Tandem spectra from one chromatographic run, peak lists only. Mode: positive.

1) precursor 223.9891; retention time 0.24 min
218.9837:100 200.9231:34 190.9887:34 128.0193:21 200.9727:17 218.9348:16 172.9780:5 110.0085:5 162.9941:4

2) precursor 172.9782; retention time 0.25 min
105.0033:100 123.0138:35 170.9755:27 152.9651:23 86.9929:19 68.9825:11 162.9937:5

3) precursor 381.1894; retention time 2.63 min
381.1888:100 129.1022:18 84.0809:18 86.0966:17 70.0654:9 72.0809:9 372.0557:7 194.9923:6 266.2860:6

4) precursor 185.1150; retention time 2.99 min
185.1148:100 86.0965:19 129.0698:15 143.0854:12 157.1017:11 83.0494:11 56.9652:10 84.9593:8 91.8667:7 167.0853:7 144.0764:5

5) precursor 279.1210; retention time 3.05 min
279.1201:100 149.0237:20 204.0435:16 128.1434:8 187.1121:8 81.0702:7 124.0870:7 202.1067:6 128.8603:6 91.8640:6 67.0550:5

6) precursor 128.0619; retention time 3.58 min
128.0621:100 69.0701:12 55.0545:7 67.9081:5 64.0693:5 82.0654:5

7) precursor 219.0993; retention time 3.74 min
219.0993:100 159.0806:13 131.0855:11 159.1172:11 155.0853:9 119.0858:9 201.1272:9 81.0701:9 173.1326:8 91.0540:8 107.0494:7 173.0960:7 145.1011:6 201.0905:6 149.0966:6 67.0546:5 93.0702:5 95.0492:5 86.0961:4

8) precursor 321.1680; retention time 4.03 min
321.1641:100 113.0597:20 95.0856:11 145.1010:10 111.0444:10 81.0701:9 91.0539:9 131.0858:8 135.0796:8 107.0858:8 197.0981:8 303.1735:7 121.0658:7 119.0856:7 85.0650:7 81.0336:6 200.2388:6 133.0649:6 112.9759:6

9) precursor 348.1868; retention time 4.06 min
348.1857:100 330.1748:21 105.0698:10 263.9804:7 83.0490:7 120.0890:6

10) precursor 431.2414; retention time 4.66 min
431.2450:100 105.0701:25 91.0544:22 175.1117:20 143.0858:17 117.0699:14 91.8677:14 93.0699:13 119.0858:13 159.0802:12 187.1105:12 147.0806:12 79.0547:12 133.1010:12 395.1811:12 145.0641:11 133.0650:11 81.0700:11 157.1017:10 107.0855:9 135.0807:9 95.0855:9

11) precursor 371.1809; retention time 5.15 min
371.1825:100 335.2211:12 81.0699:11 119.0854:10 95.0858:10 105.0702:10 91.0541:10 93.0700:9 79.0544:9 69.0702:8 285.1479:8 71.0857:8 121.0649:8 209.1156:8 165.0882:7 333.2031:7 171.1171:7 83.0854:7 353.1742:7 123.0802:7 147.0804:7 107.0491:6

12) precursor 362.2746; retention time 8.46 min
362.2771:100 90.9765:16 91.8668:13 276.0638:6

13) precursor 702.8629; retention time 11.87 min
226.9513:100 158.9641:56 90.9766:47 362.9265:15 294.9389:7 91.8673:7

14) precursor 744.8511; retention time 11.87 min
200.9520:100 64.9777:50 336.9269:26 226.9513:7 158.9633:7 90.9766:6 516.2988:5 596.3037:5 404.9096:5 713.3286:4 172.1380:4

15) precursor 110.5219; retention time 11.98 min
87.0041:100 88.0042:49 77.9989:21 97.0095:16 72.9373:5 90.9476:5 96.0092:4

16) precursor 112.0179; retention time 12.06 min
70.9420:100 88.9524:69 89.0019:20 106.9629:20 98.0072:9

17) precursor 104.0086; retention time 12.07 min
97.0076:100 62.9295:53 78.9972:14 99.0032:9 60.9869:5

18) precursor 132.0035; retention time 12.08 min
72.9374:100 90.9477:75 113.9636:70 122.0192:47 62.9294:42 90.9032:42 88.0043:36 121.9661:35 99.0032:24 108.9582:22 97.0094:21 89.0020:18 98.0072:7 115.9640:7 108.9139:7 73.0286:6 100.0242:4

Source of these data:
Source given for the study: environmental samples
Mass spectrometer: Q Exactive
Study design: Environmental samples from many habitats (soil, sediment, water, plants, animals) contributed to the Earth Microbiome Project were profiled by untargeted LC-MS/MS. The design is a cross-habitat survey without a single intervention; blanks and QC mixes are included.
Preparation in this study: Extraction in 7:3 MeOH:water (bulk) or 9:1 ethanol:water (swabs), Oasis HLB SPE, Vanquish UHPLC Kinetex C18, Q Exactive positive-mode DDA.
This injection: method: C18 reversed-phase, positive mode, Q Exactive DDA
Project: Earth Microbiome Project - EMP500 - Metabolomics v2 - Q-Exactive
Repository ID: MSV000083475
